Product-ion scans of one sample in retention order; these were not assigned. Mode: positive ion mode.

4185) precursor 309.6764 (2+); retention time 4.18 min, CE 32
{74.0601, 941}  {84.0444, 4404}  {84.0809, 4004}  {86.0965, 7660}  {101.0711, 1206}  {102.0549, 1985}  {129.1024, 9999}  {130.0501, 1170}  {132.1021, 2793}  {136.0761, 1866}  {140.0705, 2558}  {147.0767, 2107}  {184.1080, 1273}  {185.0916, 1421}  {212.1023, 1222}  {240.1341, 3034}  {260.1974, 2003}  {292.1617, 1127}  {300.6711, 6728}  {301.1697, 2322}  {371.2279, 1043}  {487.2515, 887}

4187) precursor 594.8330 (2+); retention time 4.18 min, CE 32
{84.0444, 863}  {84.0809, 2641}  {101.0709, 507}  {102.0548, 469}  {129.1024, 6874}  {130.0502, 1110}  {140.0701, 838}  {147.0767, 1396}  {184.1086, 678}  {186.1240, 1593}  {212.1025, 857}  {217.0805, 467}  {234.1092, 1599}  {240.1352, 942}  {419.2257, 651}  {490.2616, 994}  {577.3195, 726}  {585.8282, 3989}  {586.3233, 5380}  {586.8169, 1681}  {589.3310, 642}  {594.8344, 9999}

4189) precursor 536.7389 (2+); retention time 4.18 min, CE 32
{84.0444, 2369}  {84.0809, 1076}  {101.0710, 2489}  {110.0715, 3842}  {129.1022, 1194}  {136.0757, 1344}  {155.0814, 2031}  {167.0930, 1065}  {183.0764, 1567}  {195.0872, 1401}  {200.1030, 792}  {241.0814, 1062}  {258.1053, 601}  {276.1552, 1437}  {311.1348, 2585}  {358.1490, 592}  {440.1777, 748}  {470.2352, 1078}  {527.7348, 703}  {528.2290, 904}  {536.7386, 9999}  {633.3018, 1071}

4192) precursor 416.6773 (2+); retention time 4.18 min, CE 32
{84.0445, 2802}  {84.0808, 3886}  {102.0549, 2467}  {110.0724, 8031}  {128.0705, 2296}  {129.1021, 3276}  {136.0755, 6825}  {162.0914, 5429}  {167.0930, 2780}  {178.0607, 2064}  {195.0876, 5009}  {236.0925, 2363}  {247.1078, 2247}  {276.1557, 2298}  {291.1338, 5258}  {321.1556, 2329}  {330.1606, 1837}  {385.6763, 9999}  {386.1783, 3828}  {394.6817, 6830}  {395.1831, 1952}  {470.2361, 2231}

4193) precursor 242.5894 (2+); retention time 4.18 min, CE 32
{112.0370, 2016}  {121.5450, 536}  {135.0495, 827}  {144.0547, 315}  {153.0505, 1832}  {162.0744, 899}  {171.0796, 1906}  {175.5793, 409}  {180.0813, 363}  {183.9121, 600}  {184.5843, 1254}  {188.5876, 973}  {189.0811, 364}  {189.5944, 518}  {192.5628, 474}  {197.5919, 9999}  {198.0928, 1673}  {206.5970, 3961}  {207.0991, 424}  {224.0901, 2061}  {233.5840, 1229}  {242.5893, 5867}

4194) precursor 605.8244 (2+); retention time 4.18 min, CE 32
{84.0445, 688}  {84.0809, 800}  {101.0716, 452}  {129.1025, 1749}  {130.0498, 567}  {140.0708, 703}  {147.0762, 500}  {184.1085, 560}  {185.0915, 349}  {212.1027, 376}  {240.1347, 389}  {512.2430, 435}  {587.8164, 450}  {588.3057, 605}  {596.8219, 3850}  {597.3135, 5478}  {597.8073, 1838}  {605.8255, 9999}  {611.3150, 659}  {724.4041, 909}  {852.4832, 401}  {981.5454, 499}

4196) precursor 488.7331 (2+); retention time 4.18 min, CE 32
{72.0809, 9999}  {84.0445, 3320}  {84.0809, 1615}  {101.0709, 1005}  {102.0550, 1930}  {106.0500, 6352}  {110.0717, 1207}  {129.1022, 4419}  {136.0753, 1046}  {181.0612, 847}  {226.1191, 984}  {239.1502, 1159}  {240.1348, 1620}  {284.0877, 907}  {337.1505, 1767}  {355.1613, 4902}  {377.6694, 1101}  {383.1574, 1200}  {448.2421, 1116}  {754.3374, 3222}  {755.3421, 865}  {853.4114, 908}

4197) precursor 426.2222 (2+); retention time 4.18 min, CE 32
{84.0444, 1121}  {84.0809, 3466}  {86.0966, 6904}  {87.0557, 1839}  {88.0392, 1114}  {110.0714, 8627}  {129.1023, 5009}  {132.1027, 1084}  {156.0779, 1182}  {176.0821, 1671}  {201.1238, 3542}  {212.0984, 951}  {221.1033, 6752}  {249.0980, 6557}  {360.6737, 1459}  {361.1684, 1055}  {377.1546, 2185}  {403.7101, 1222}  {417.7090, 2490}  {426.2233, 9999}  {492.2675, 1170}  {492.6034, 949}

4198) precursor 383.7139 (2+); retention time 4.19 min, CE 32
{60.0445, 869}  {72.0809, 2136}  {84.0444, 1338}  {84.0808, 2885}  {86.0965, 4492}  {87.0552, 1767}  {95.0606, 1495}  {101.0706, 985}  {106.0499, 1784}  {110.0718, 2206}  {129.1022, 3195}  {136.0874, 5048}  {164.0823, 3293}  {212.0931, 944}  {292.1391, 1795}  {309.6547, 1343}  {318.1649, 1501}  {318.6608, 1182}  {327.1714, 2307}  {375.1993, 1507}  {383.7139, 9999}  {521.2827, 882}

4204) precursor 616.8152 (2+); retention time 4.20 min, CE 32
{110.0715, 1185}  {111.0743, 155}  {129.0670, 175}  {129.1023, 369}  {147.0753, 198}  {167.0926, 141}  {195.0867, 154}  {500.2662, 194}  {543.7777, 188}  {552.7847, 469}  {553.2908, 260}  {594.3083, 395}  {594.8040, 417}  {598.2877, 137}  {598.7968, 156}  {599.2927, 295}  {607.8079, 1116}  {608.3040, 1872}  {608.7860, 509}  {616.8140, 9999}  {619.3896, 171}  {1210.6166, 232}

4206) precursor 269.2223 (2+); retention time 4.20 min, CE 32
{58.0654, 2245}  {84.0807, 2232}  {112.1121, 3029}  {165.1333, 704}  {174.1389, 473}  {195.6580, 453}  {207.1402, 509}  {214.1694, 815}  {223.1745, 652}  {242.6985, 720}  {251.7037, 2783}  {252.2056, 853}  {260.2156, 1147}  {260.7092, 9516}  {261.2109, 2688}  {269.2220, 9999}  {319.2272, 436}  {391.2921, 765}  {392.2860, 562}  {409.3062, 2196}  {410.3077, 477}  {480.3767, 796}

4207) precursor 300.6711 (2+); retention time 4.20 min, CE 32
{83.0603, 2130}  {84.0445, 1475}  {84.0809, 4110}  {86.0964, 9999}  {102.0548, 952}  {129.1022, 5337}  {132.1019, 2962}  {138.0530, 1939}  {140.0699, 921}  {168.0775, 912}  {184.1082, 3896}  {194.0920, 2178}  {204.0632, 7291}  {212.1024, 3443}  {240.1348, 1434}  {244.1284, 883}  {277.6665, 1000}  {292.1594, 2156}  {300.6713, 8943}  {323.1319, 973}  {341.1412, 1218}  {487.2492, 1715}

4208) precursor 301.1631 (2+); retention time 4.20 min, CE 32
{83.0605, 2156}  {84.0447, 1705}  {84.0808, 4918}  {86.0965, 9999}  {129.1024, 6258}  {132.1022, 2727}  {138.0523, 2146}  {140.0692, 1271}  {168.0768, 1036}  {184.1078, 3898}  {194.0930, 2321}  {204.0636, 7175}  {212.1024, 3119}  {226.1190, 870}  {240.1353, 1580}  {244.1297, 919}  {260.1992, 957}  {291.6644, 946}  {292.1575, 1927}  {323.1338, 1004}  {341.1463, 1276}  {487.2512, 1583}

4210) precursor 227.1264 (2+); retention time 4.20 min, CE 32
{60.0447, 9921}  {70.0289, 1200}  {70.0652, 2324}  {84.0806, 603}  {86.0965, 1515}  {110.0714, 8529}  {116.0707, 4170}  {138.0660, 700}  {156.0762, 1047}  {166.0613, 3703}  {173.1288, 2922}  {178.1336, 1080}  {183.9117, 815}  {210.9903, 745}  {223.1553, 2223}  {228.9984, 3293}  {234.1238, 3530}  {235.1194, 3481}  {251.1503, 9999}  {252.1526, 1130}  {253.1284, 1709}  {366.2139, 870}

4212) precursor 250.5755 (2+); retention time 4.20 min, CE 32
{72.0808, 668}  {110.0715, 2253}  {111.0756, 586}  {132.0809, 1847}  {133.0843, 1041}  {144.0807, 1620}  {145.0841, 1037}  {159.0915, 1313}  {160.0953, 823}  {170.0599, 2602}  {171.0636, 1326}  {189.5992, 580}  {190.1015, 3291}  {196.5728, 551}  {204.0986, 1072}  {205.0797, 684}  {205.5779, 9999}  {206.0794, 1770}  {213.0985, 949}  {235.1198, 623}  {236.1224, 627}  {241.6152, 2676}

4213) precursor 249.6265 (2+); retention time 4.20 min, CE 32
{110.0714, 6478}  {120.0557, 956}  {130.0654, 1588}  {132.0810, 7301}  {144.0809, 6806}  {159.0918, 5490}  {166.0613, 1195}  {170.0601, 7406}  {189.6000, 9999}  {190.1015, 2095}  {203.5972, 3276}  {213.0983, 3746}  {220.1081, 1335}  {235.1192, 3239}  {237.1346, 2273}  {241.1128, 7673}  {241.6151, 1950}  {247.1185, 1162}  {263.1145, 898}  {312.1671, 1961}  {338.1458, 930}  {350.1447, 1704}

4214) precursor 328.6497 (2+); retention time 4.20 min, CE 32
{70.0652, 1703}  {84.0445, 1700}  {84.0809, 2396}  {86.0964, 5429}  {110.0715, 4602}  {120.0811, 2717}  {129.1019, 1295}  {136.0754, 1550}  {231.1110, 1329}  {241.0904, 2325}  {241.5827, 1099}  {263.1020, 2440}  {263.5989, 1300}  {272.1092, 944}  {306.6367, 7636}  {307.1384, 1681}  {310.1282, 1557}  {319.6462, 881}  {325.0823, 807}  {328.6500, 9999}  {353.0762, 821}  {499.1815, 1433}

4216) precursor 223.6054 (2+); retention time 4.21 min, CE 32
{56.0494, 483}  {56.2568, 432}  {56.2636, 362}  {58.0652, 299}  {73.0468, 259}  {84.0443, 862}  {110.0716, 1430}  {120.0806, 834}  {156.0766, 1484}  {191.0017, 407}  {207.0322, 9999}  {208.0331, 1699}  {209.0112, 3065}  {210.0128, 597}  {226.0435, 9503}  {227.0220, 4325}  {228.0228, 960}  {299.1155, 309}  {319.1408, 460}

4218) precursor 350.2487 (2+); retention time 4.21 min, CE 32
{60.0445, 1716}  {70.0653, 1730}  {84.0807, 4292}  {98.0835, 2082}  {98.0964, 4445}  {110.0720, 4692}  {158.0812, 2428}  {176.0911, 6240}  {213.1613, 2719}  {221.1491, 2422}  {222.1657, 2732}  {260.7088, 1935}  {274.2146, 1642}  {281.2220, 9999}  {281.7230, 2600}  {323.2337, 1855}  {332.2390, 4848}  {332.7393, 2010}  {341.2444, 5786}  {341.7481, 1798}  {350.2463, 2149}  {506.3964, 3322}

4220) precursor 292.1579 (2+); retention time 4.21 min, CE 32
{56.0501, 832}  {70.0655, 808}  {74.0601, 1875}  {84.0446, 6518}  {84.0810, 4062}  {86.0964, 8446}  {110.0718, 924}  {129.1027, 9999}  {132.1017, 2101}  {136.0765, 1477}  {139.0864, 1304}  {140.0710, 3864}  {150.0553, 1169}  {167.0829, 1795}  {185.0936, 1714}  {194.0952, 941}  {195.0768, 925}  {222.1231, 1252}  {240.1351, 5629}  {269.1561, 1736}  {283.1542, 1570}  {371.2296, 2783}

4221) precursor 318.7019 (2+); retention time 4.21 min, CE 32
{60.0811, 903}  {84.0808, 3500}  {85.0285, 3492}  {97.0649, 964}  {110.0714, 2441}  {115.0754, 2921}  {130.0867, 710}  {145.0496, 878}  {156.0773, 1386}  {241.1071, 4064}  {256.1862, 802}  {264.1838, 1137}  {265.1917, 945}  {273.1896, 778}  {278.1819, 1078}  {287.1866, 3237}  {287.6886, 860}  {296.1937, 1123}  {309.6969, 1015}  {318.7023, 9999}  {334.2378, 661}  {352.2514, 1030}

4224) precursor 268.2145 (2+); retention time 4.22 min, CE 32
{58.0653, 4643}  {70.0653, 1471}  {74.0601, 1571}  {84.0446, 2259}  {84.0809, 4709}  {112.1121, 6098}  {120.0807, 1024}  {121.0846, 1863}  {136.0618, 1858}  {213.1603, 1001}  {250.6944, 3130}  {251.1978, 1075}  {251.7034, 2422}  {259.7014, 9374}  {260.2044, 3381}  {260.7088, 7792}  {268.2147, 9999}  {287.1760, 1012}  {295.1578, 1241}  {351.6962, 2367}  {407.2889, 2107}  {409.3022, 1680}

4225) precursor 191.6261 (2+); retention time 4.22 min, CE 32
{83.9303, 1522}  {86.0965, 4587}  {102.9481, 1197}  {105.9348, 1099}  {110.0719, 1516}  {116.9638, 1138}  {118.9431, 1016}  {127.9563, 5395}  {132.9588, 1128}  {141.9357, 1150}  {144.9587, 3535}  {145.9669, 9999}  {146.0270, 1155}  {146.0971, 1071}  {149.9613, 1108}  {156.0770, 5756}  {159.9462, 3520}  {162.9687, 1791}  {163.9774, 4533}  {177.9566, 9438}  {251.1501, 972}  {269.1605, 1255}

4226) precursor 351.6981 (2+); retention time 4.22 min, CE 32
{70.0652, 1570}  {84.0444, 2464}  {86.0967, 1516}  {102.0554, 885}  {110.0717, 857}  {112.0872, 660}  {115.0868, 504}  {129.1027, 553}  {166.1135, 573}  {175.1192, 490}  {222.6569, 1041}  {230.6352, 556}  {286.1494, 754}  {286.6430, 760}  {287.1792, 1017}  {288.2041, 444}  {295.1565, 4157}  {295.6577, 953}  {313.1689, 769}  {342.6916, 1018}  {343.1892, 1326}  {351.6982, 9999}

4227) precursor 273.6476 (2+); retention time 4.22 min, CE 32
{70.0650, 1643}  {84.0444, 9999}  {85.0286, 1865}  {86.0965, 6757}  {102.0552, 1045}  {112.0870, 1617}  {115.0870, 861}  {132.1018, 1162}  {175.1203, 903}  {195.0768, 814}  {199.0949, 1286}  {232.6352, 1886}  {241.0818, 720}  {255.6363, 2361}  {264.6429, 747}  {286.1508, 1598}  {288.2034, 2558}  {304.1593, 953}  {397.1829, 5288}  {398.1852, 847}  {399.2354, 1850}  {417.2475, 1218}

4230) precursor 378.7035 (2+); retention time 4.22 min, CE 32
{70.0652, 1013}  {84.0446, 2126}  {86.0966, 1483}  {102.0552, 950}  {110.0715, 475}  {112.0871, 547}  {166.0973, 1555}  {193.1201, 662}  {231.0981, 344}  {248.6351, 383}  {249.6608, 1019}  {288.2027, 503}  {304.1506, 789}  {305.1766, 519}  {313.1562, 3886}  {313.6566, 1220}  {322.1575, 685}  {340.1743, 619}  {369.6984, 9999}  {370.1983, 3506}  {378.7036, 2910}  {451.1914, 389}

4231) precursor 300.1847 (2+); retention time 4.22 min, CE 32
{70.0649, 1047}  {83.0604, 1665}  {84.0444, 1075}  {84.0808, 2174}  {86.0965, 6943}  {129.1020, 2217}  {132.1017, 1577}  {166.1155, 1348}  {184.1077, 3388}  {194.0931, 1944}  {204.0631, 2248}  {212.1018, 2654}  {222.6582, 1504}  {226.1190, 1044}  {243.6433, 5585}  {244.1352, 1642}  {282.0536, 1886}  {291.6697, 1390}  {292.1593, 1772}  {300.1842, 9999}  {302.0609, 1193}  {487.2516, 1517}

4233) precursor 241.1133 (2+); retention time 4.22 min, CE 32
{84.0445, 1081}  {110.0713, 5571}  {116.0705, 1050}  {144.0809, 9081}  {145.0842, 833}  {162.0555, 2085}  {168.5945, 837}  {170.0599, 7489}  {183.9125, 2600}  {189.5999, 9999}  {190.1017, 2002}  {201.9221, 1205}  {203.5968, 1534}  {213.0965, 1623}  {227.0206, 2428}  {227.9389, 1138}  {229.0009, 2096}  {235.1189, 4975}  {237.1353, 930}  {241.1101, 2250}  {243.0188, 1063}  {338.1458, 784}

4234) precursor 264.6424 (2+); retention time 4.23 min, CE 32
{70.0653, 2455}  {84.0445, 9999}  {86.0965, 6069}  {102.0552, 951}  {112.0868, 1631}  {115.0866, 974}  {132.1016, 1193}  {184.0377, 784}  {195.0762, 854}  {199.0947, 1047}  {213.0869, 618}  {232.6337, 1183}  {242.0716, 1135}  {255.6391, 839}  {286.1509, 1593}  {288.2026, 2059}  {369.1876, 727}  {379.1735, 695}  {397.1836, 3574}  {398.1863, 614}  {399.2376, 1953}  {417.2436, 727}

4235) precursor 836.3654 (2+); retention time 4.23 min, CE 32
{129.1020, 7407}  {145.0967, 5266}  {185.0928, 2720}  {186.1230, 3586}  {195.0772, 3094}  {212.1026, 4832}  {256.1342, 5674}  {261.1574, 3059}  {300.1205, 2863}  {370.1765, 5975}  {445.2414, 9023}  {532.2730, 3710}  {629.7870, 7312}  {630.2856, 3466}  {703.3403, 3349}  {764.3331, 2962}  {772.8424, 4242}  {805.8548, 3230}  {814.3647, 7648}  {814.8715, 4109}  {1258.5659, 9999}  {1259.5656, 5544}

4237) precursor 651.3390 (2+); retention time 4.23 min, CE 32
{110.0715, 7118}  {111.0754, 276}  {138.0660, 356}  {147.0755, 244}  {173.1298, 331}  {209.1037, 310}  {235.1187, 355}  {288.1453, 283}  {290.1597, 265}  {320.1709, 1216}  {338.1834, 1782}  {398.7091, 271}  {416.2599, 356}  {482.7509, 557}  {542.2786, 365}  {551.2815, 715}  {642.8341, 262}  {651.3400, 9999}  {796.4171, 324}  {867.4348, 387}  {964.5031, 2839}  {965.4854, 1210}

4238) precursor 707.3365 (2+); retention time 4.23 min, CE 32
{105.0663, 1212}  {110.0715, 7584}  {127.0868, 1556}  {129.1025, 2546}  {130.0864, 1257}  {141.1025, 2196}  {147.1129, 1434}  {169.0971, 2258}  {186.1239, 9999}  {214.1188, 4084}  {216.0968, 2148}  {229.1173, 1030}  {234.1452, 1473}  {313.1874, 1023}  {321.1768, 1706}  {600.2990, 920}  {697.8631, 2177}  {698.3492, 2350}  {698.8371, 1274}  {955.4780, 1444}  {1100.5349, 899}  {1199.6112, 1240}

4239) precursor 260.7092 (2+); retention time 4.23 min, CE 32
{58.0653, 662}  {84.0809, 5366}  {86.0963, 390}  {98.0965, 462}  {101.1072, 374}  {112.1121, 2751}  {129.1022, 1806}  {147.1131, 982}  {183.9115, 393}  {195.6596, 460}  {213.9212, 349}  {214.1712, 474}  {223.1748, 582}  {227.9399, 388}  {242.1461, 443}  {242.7000, 730}  {243.1701, 539}  {251.7038, 3830}  {252.2054, 1194}  {260.7094, 9999}  {391.2922, 539}  {409.3035, 1232}

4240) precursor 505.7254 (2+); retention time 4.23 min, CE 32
{70.0653, 1095}  {72.0809, 550}  {84.0445, 685}  {84.0809, 1258}  {91.0544, 713}  {101.0712, 573}  {102.0549, 572}  {110.0718, 488}  {119.0493, 862}  {129.1024, 3237}  {136.0759, 9999}  {137.0794, 568}  {148.0757, 518}  {193.0975, 690}  {221.0926, 1394}  {239.1505, 720}  {240.1346, 1019}  {262.1398, 1096}  {373.1719, 587}  {505.7264, 1556}  {546.2893, 512}  {847.3777, 754}

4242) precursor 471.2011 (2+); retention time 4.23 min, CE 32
{72.0809, 7631}  {84.0809, 3147}  {87.0554, 1324}  {88.0395, 1598}  {110.0715, 5663}  {127.0868, 2203}  {129.1024, 2544}  {130.0864, 1374}  {141.1025, 2314}  {147.1130, 1327}  {169.0972, 2002}  {186.1239, 9999}  {201.1239, 926}  {214.1185, 2014}  {234.1451, 1123}  {460.2250, 2001}  {486.2529, 1749}  {550.7708, 2802}  {591.3006, 953}  {600.3054, 8925}  {600.8015, 2790}  {654.8311, 1066}

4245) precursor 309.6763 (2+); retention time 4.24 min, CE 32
{84.0445, 4250}  {84.0809, 4399}  {86.0966, 6894}  {101.0714, 1050}  {102.0556, 1954}  {129.1023, 9999}  {132.1020, 2715}  {140.0706, 2481}  {147.0775, 756}  {184.1090, 1073}  {185.0929, 1246}  {212.1033, 1065}  {213.0876, 651}  {240.1347, 2934}  {260.1952, 2429}  {291.6684, 846}  {292.1594, 1086}  {300.6718, 6830}  {301.1710, 2422}  {341.1445, 743}  {371.2298, 1199}  {487.2575, 991}

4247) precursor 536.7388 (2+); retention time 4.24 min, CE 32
{84.0445, 720}  {84.0809, 4242}  {98.0965, 2902}  {103.1229, 768}  {110.0716, 2277}  {112.1122, 9999}  {127.1232, 1290}  {129.1387, 6770}  {171.1166, 868}  {172.1813, 1322}  {184.1811, 786}  {189.1273, 732}  {207.1376, 2453}  {301.2159, 1844}  {319.2254, 1635}  {385.6727, 1299}  {392.2792, 2623}  {409.3065, 5789}  {434.1710, 700}  {443.1849, 1113}  {463.3528, 3571}  {519.4275, 2238}

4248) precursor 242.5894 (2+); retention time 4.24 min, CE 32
{84.0444, 1959}  {84.0814, 942}  {104.1072, 1765}  {110.0713, 5117}  {135.0506, 1042}  {162.0535, 3449}  {171.0785, 1933}  {183.9121, 9574}  {184.5831, 1343}  {188.5879, 1052}  {196.9191, 1252}  {197.5923, 9999}  {198.0918, 1340}  {201.9226, 2968}  {206.5974, 3691}  {207.1000, 929}  {225.1008, 1180}  {227.9383, 3493}  {228.9990, 1999}  {233.5860, 914}  {242.5893, 5771}  {251.1515, 917}

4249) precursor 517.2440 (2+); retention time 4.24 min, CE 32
{72.0809, 9999}  {84.0445, 3195}  {84.0808, 2778}  {101.0710, 1815}  {102.0550, 3872}  {106.0499, 6044}  {124.0395, 2171}  {129.1024, 5322}  {141.0659, 7343}  {159.0765, 9730}  {187.0721, 6440}  {226.1189, 1721}  {239.1504, 2065}  {240.1340, 2182}  {244.1296, 1566}  {355.1607, 2070}  {448.2425, 1566}  {450.7246, 4765}  {451.2253, 1907}  {643.3029, 1961}  {829.3755, 1767}  {847.4177, 2239}

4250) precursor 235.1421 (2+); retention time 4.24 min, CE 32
{55.0546, 878}  {72.0809, 8608}  {73.0844, 292}  {74.0600, 146}  {84.0447, 385}  {84.0808, 155}  {86.0966, 603}  {101.0708, 233}  {110.0714, 3266}  {128.1074, 214}  {142.1220, 156}  {156.0770, 9999}  {156.1014, 211}  {157.0795, 542}  {158.1179, 294}  {173.1281, 249}  {187.1443, 1363}  {203.0226, 176}  {251.1468, 138}  {269.1610, 453}  {370.2084, 1030}  {371.2059, 184}

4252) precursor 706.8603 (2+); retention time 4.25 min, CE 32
{110.0714, 1019}  {127.0867, 287}  {129.1024, 395}  {130.0864, 242}  {141.1027, 389}  {147.1128, 244}  {169.0968, 353}  {186.1238, 1889}  {214.1185, 724}  {229.1191, 191}  {234.1454, 297}  {313.1888, 207}  {321.1770, 358}  {458.2353, 151}  {600.3030, 181}  {697.8560, 476}  {698.3489, 519}  {706.8622, 9999}  {955.4932, 343}  {971.4892, 163}  {1100.5278, 218}  {1199.6071, 350}

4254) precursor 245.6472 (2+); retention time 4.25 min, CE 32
{56.0498, 3237}  {74.0601, 6088}  {84.0444, 4726}  {84.0808, 2763}  {86.0964, 2232}  {104.1072, 695}  {113.0348, 1853}  {129.1024, 9999}  {166.0872, 676}  {183.9118, 2456}  {199.9435, 806}  {212.0936, 735}  {213.9608, 942}  {217.9534, 1047}  {222.1246, 890}  {236.6430, 725}  {240.1347, 4470}  {245.6479, 792}  {258.1451, 920}  {260.1987, 1377}  {371.2291, 1959}  {389.2390, 1470}

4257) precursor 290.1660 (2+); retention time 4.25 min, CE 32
{65.9749, 322}  {70.0653, 9999}  {71.0688, 322}  {82.0656, 300}  {84.0444, 924}  {86.0963, 1882}  {110.0716, 6503}  {116.0706, 3449}  {122.0720, 317}  {150.0658, 467}  {156.0764, 1553}  {175.1185, 319}  {202.1059, 682}  {218.6370, 565}  {218.8669, 463}  {233.1065, 513}  {235.1225, 584}  {244.1168, 746}  {367.2097, 827}  {368.1510, 607}  {395.2072, 809}  {464.2568, 507}

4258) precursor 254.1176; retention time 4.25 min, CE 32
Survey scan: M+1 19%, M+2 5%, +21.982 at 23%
{60.0445, 51}  {120.0812, 69}  {121.0845, 115}  {149.1167, 54}  {167.0888, 138}  {212.0703, 92}  {213.0785, 68}  {254.1176, 9999}

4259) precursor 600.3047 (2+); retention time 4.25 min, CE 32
{84.0808, 786}  {110.0715, 1909}  {129.1023, 835}  {130.0862, 375}  {147.1130, 454}  {201.1232, 501}  {229.1183, 457}  {234.1447, 507}  {321.1762, 348}  {426.2218, 523}  {440.2221, 377}  {483.7329, 222}  {484.2856, 203}  {486.2525, 708}  {486.7496, 210}  {585.9141, 202}  {591.3011, 662}  {591.7935, 491}  {600.3056, 9999}  {714.3737, 284}  {742.3703, 512}  {879.4313, 248}

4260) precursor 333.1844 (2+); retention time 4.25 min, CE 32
{70.0653, 4792}  {84.0443, 3318}  {84.0808, 2450}  {86.0965, 5717}  {101.0715, 774}  {110.0715, 9999}  {120.0809, 8129}  {121.0838, 705}  {129.1025, 4182}  {136.0758, 4345}  {165.0550, 958}  {166.0614, 763}  {182.0825, 828}  {186.0914, 1546}  {231.1130, 3496}  {232.6244, 688}  {235.1187, 1714}  {319.1451, 1284}  {328.1609, 1051}  {351.1737, 1828}  {351.5068, 1290}  {477.7337, 716}

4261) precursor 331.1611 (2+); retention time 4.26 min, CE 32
{70.0653, 2790}  {72.0807, 3225}  {84.0444, 7450}  {84.0809, 1214}  {86.0965, 9999}  {102.0549, 6059}  {110.0710, 3518}  {112.0870, 1700}  {130.0504, 2895}  {136.0762, 1338}  {148.0609, 1948}  {157.1085, 1697}  {183.1128, 8681}  {221.1050, 1454}  {249.0990, 1880}  {304.1480, 1723}  {331.1628, 1124}  {367.2119, 2851}  {397.1790, 2702}  {433.2028, 1327}  {468.2569, 1301}  {496.2512, 2341}

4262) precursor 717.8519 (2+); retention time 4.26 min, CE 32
{110.0715, 508}  {129.1025, 145}  {141.1030, 110}  {169.0967, 183}  {186.1246, 817}  {214.1193, 247}  {352.1211, 159}  {436.2177, 114}  {480.2232, 185}  {481.1621, 101}  {587.2733, 123}  {609.3006, 86}  {610.2671, 87}  {644.8012, 142}  {645.2918, 290}  {653.8033, 1748}  {654.3049, 967}  {700.3135, 121}  {708.8479, 211}  {709.3313, 548}  {709.8447, 167}  {717.8538, 9999}

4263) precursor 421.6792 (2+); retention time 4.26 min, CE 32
{59.1969, 861}  {70.0650, 3051}  {72.0806, 3176}  {84.0448, 4519}  {84.0808, 6640}  {86.0966, 3340}  {88.0391, 1122}  {101.0715, 1629}  {110.0718, 9999}  {110.3067, 857}  {122.4134, 941}  {129.1021, 6616}  {154.0508, 1233}  {156.0769, 1362}  {240.1364, 1230}  {372.1862, 1012}  {373.1716, 1308}  {381.1815, 1074}  {390.2112, 2505}

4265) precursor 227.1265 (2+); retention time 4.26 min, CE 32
{60.0447, 9838}  {70.0287, 987}  {70.0652, 2702}  {86.0966, 1431}  {110.0714, 9125}  {111.0745, 563}  {116.0707, 4111}  {155.1185, 605}  {156.0766, 987}  {166.0614, 4472}  {173.1285, 2986}  {178.1342, 1065}  {223.1559, 1788}  {228.9983, 1173}  {234.1242, 3283}  {235.1195, 3564}  {251.1502, 9999}  {252.1507, 909}  {253.1303, 1848}  {269.1591, 498}  {320.1729, 552}  {366.2144, 773}

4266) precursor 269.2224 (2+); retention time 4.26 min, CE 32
{58.0654, 2472}  {84.0808, 2470}  {112.1122, 2946}  {136.0755, 1651}  {156.0774, 818}  {165.1323, 833}  {174.1385, 507}  {214.1694, 836}  {223.1738, 544}  {242.6977, 591}  {251.7039, 2408}  {252.2053, 684}  {260.2145, 1052}  {260.7093, 8881}  {261.2111, 2529}  {269.2221, 9999}  {319.2265, 426}  {391.2944, 568}  {392.2832, 528}  {409.3053, 2331}  {410.3093, 460}  {480.3790, 1016}

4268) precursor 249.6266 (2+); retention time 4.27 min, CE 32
{62.5256, 616}  {86.0964, 8231}  {98.9754, 820}  {110.0716, 3149}  {120.0814, 753}  {132.0808, 2244}  {136.0538, 1095}  {136.0758, 9999}  {144.0811, 2151}  {144.9818, 777}  {158.9981, 944}  {159.0918, 1945}  {170.0600, 2738}  {189.0170, 865}  {189.5999, 3666}  {203.5964, 794}  {207.0299, 663}  {213.0997, 1522}  {232.0783, 1006}  {234.9525, 1617}  {235.1201, 727}  {241.1127, 1381}

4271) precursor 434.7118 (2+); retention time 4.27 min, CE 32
{84.0445, 2013}  {84.0808, 1836}  {86.0965, 626}  {95.0605, 1063}  {102.0552, 909}  {110.0715, 4218}  {129.1024, 2732}  {130.0501, 2824}  {136.0872, 3379}  {147.0767, 2744}  {164.0820, 1426}  {193.1087, 643}  {216.1341, 731}  {221.1031, 2090}  {241.0813, 649}  {306.1936, 1036}  {334.1873, 849}  {403.2100, 787}  {404.2060, 619}  {412.7167, 9999}  {413.2179, 3176}  {434.7104, 2064}

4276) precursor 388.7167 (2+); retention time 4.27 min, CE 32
{70.0651, 788}  {84.0446, 1745}  {84.0810, 488}  {86.0963, 1503}  {112.0872, 388}  {126.0551, 4104}  {129.1021, 654}  {130.0486, 610}  {147.0765, 1681}  {166.1139, 651}  {175.1189, 679}  {222.6559, 1355}  {260.1598, 873}  {272.1534, 2795}  {272.6539, 522}  {287.1760, 786}  {328.6953, 9999}  {329.1960, 2342}  {379.7107, 2439}  {380.2122, 796}  {388.7160, 1974}  {573.3425, 638}

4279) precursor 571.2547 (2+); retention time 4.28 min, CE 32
{84.0808, 527}  {110.0715, 3891}  {113.0709, 1010}  {129.1023, 491}  {130.0655, 445}  {175.1192, 408}  {190.0621, 302}  {253.0939, 735}  {421.7184, 1025}  {422.2160, 342}  {434.7256, 407}  {462.2432, 657}  {485.2127, 620}  {527.7380, 710}  {540.2548, 902}  {540.7500, 1328}  {541.2483, 408}  {549.2603, 9999}  {549.7614, 4838}  {577.2698, 459}  {590.3405, 846}  {705.3696, 746}

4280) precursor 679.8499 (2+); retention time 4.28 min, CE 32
{110.0715, 7074}  {111.0744, 346}  {122.0718, 227}  {150.0663, 293}  {209.1032, 257}  {223.1557, 229}  {235.1188, 226}  {237.0977, 251}  {349.1989, 230}  {367.2086, 1066}  {395.2040, 1120}  {416.2586, 513}  {482.7503, 287}  {551.2872, 356}  {659.3541, 276}  {670.8425, 458}  {671.3278, 457}  {679.8504, 9999}  {796.4150, 342}  {947.4730, 241}  {964.5012, 2888}  {965.4916, 984}

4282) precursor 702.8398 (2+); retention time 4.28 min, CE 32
{101.0713, 401}  {110.0714, 278}  {129.1021, 958}  {141.0660, 445}  {159.0762, 555}  {187.0719, 638}  {213.1234, 260}  {226.1185, 220}  {239.1498, 236}  {240.1345, 273}  {355.1669, 311}  {430.1948, 266}  {477.2400, 476}  {552.2941, 468}  {576.3115, 731}  {691.3367, 701}  {693.2975, 361}  {693.8171, 287}  {694.3304, 238}  {702.8419, 9999}  {819.4348, 549}  {947.4937, 665}

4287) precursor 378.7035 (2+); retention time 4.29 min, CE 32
{84.0443, 1250}  {84.0809, 3215}  {86.0965, 7763}  {87.0557, 1212}  {88.0395, 3327}  {110.0714, 7865}  {129.1026, 4414}  {141.1021, 1177}  {158.0924, 2153}  {175.1197, 1626}  {183.1129, 1533}  {201.1234, 9999}  {251.1499, 1100}  {313.1559, 1564}  {369.6999, 2966}  {370.2004, 1457}  {390.2089, 1808}  {422.9014, 1564}  {428.5775, 3889}  {428.9105, 2472}  {493.2778, 1816}  {549.8233, 1288}

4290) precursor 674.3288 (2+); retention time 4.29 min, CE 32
{101.0711, 489}  {129.1024, 1128}  {216.0977, 246}  {226.1180, 289}  {239.1493, 343}  {240.1349, 339}  {284.0865, 293}  {337.1510, 412}  {355.1632, 1081}  {373.1731, 302}  {477.2415, 642}  {552.2936, 1252}  {552.7922, 392}  {576.3104, 911}  {609.8118, 445}  {665.3240, 3095}  {665.8246, 1544}  {674.3294, 9999}  {691.3388, 964}  {819.4366, 776}  {930.4632, 242}  {947.4900, 503}

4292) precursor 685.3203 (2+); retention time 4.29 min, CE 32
{101.0715, 153}  {129.1021, 320}  {478.2736, 127}  {519.7704, 390}  {550.2514, 152}  {554.7770, 150}  {563.2852, 1378}  {563.7840, 520}  {576.3070, 333}  {577.2918, 164}  {611.7937, 138}  {612.2850, 163}  {620.8026, 560}  {621.2972, 224}  {632.8030, 196}  {633.2945, 193}  {641.8050, 637}  {642.3051, 314}  {676.3160, 1022}  {676.8121, 657}  {685.3210, 9999}  {794.3257, 238}

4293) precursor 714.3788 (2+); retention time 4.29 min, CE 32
{110.0715, 3857}  {122.0723, 190}  {150.0671, 246}  {209.1026, 188}  {306.1576, 186}  {367.2080, 446}  {395.2038, 317}  {416.2620, 373}  {464.2709, 223}  {482.7551, 194}  {542.2810, 188}  {551.2903, 227}  {670.8435, 306}  {679.8487, 1322}  {680.3516, 545}  {705.3604, 244}  {705.8660, 336}  {714.3807, 9999}  {796.4049, 206}  {947.4604, 184}  {964.4988, 2145}  {965.4902, 644}

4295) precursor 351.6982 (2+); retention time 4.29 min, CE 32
{70.0653, 1393}  {72.0808, 1781}  {84.0445, 5580}  {84.0809, 553}  {86.0964, 1350}  {102.0553, 1241}  {110.0718, 1035}  {112.0877, 721}  {115.0863, 507}  {129.1018, 1032}  {166.1140, 666}  {175.1192, 539}  {222.6577, 848}  {286.1513, 1138}  {286.6481, 745}  {287.1806, 900}  {295.1564, 3200}  {295.6602, 740}  {313.1705, 479}  {342.6996, 894}  {343.1887, 878}  {351.6983, 9999}

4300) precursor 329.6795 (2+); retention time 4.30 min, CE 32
{60.0374, 1722}  {60.0444, 2023}  {70.0652, 4855}  {72.0804, 2900}  {84.0444, 9999}  {84.0805, 2052}  {86.0968, 6376}  {98.9843, 4733}  {101.0715, 1601}  {110.0708, 7470}  {129.1030, 1650}  {132.1024, 1769}  {193.8904, 1770}  {204.1574, 1487}  {289.6471, 2081}  {302.7945, 2517}  {311.1318, 2614}  {312.1242, 2190}  {352.1655, 1776}  {399.1929, 1859}  {422.1564, 1705}

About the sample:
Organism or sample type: Homo sapiens
Mass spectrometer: Thermo Q Exactive HF-X Orbitrap
Run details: birth outcome: Not-live birth; material: seminal plasma; clinical group: low semen quality; seminal quality: LSQ
Study: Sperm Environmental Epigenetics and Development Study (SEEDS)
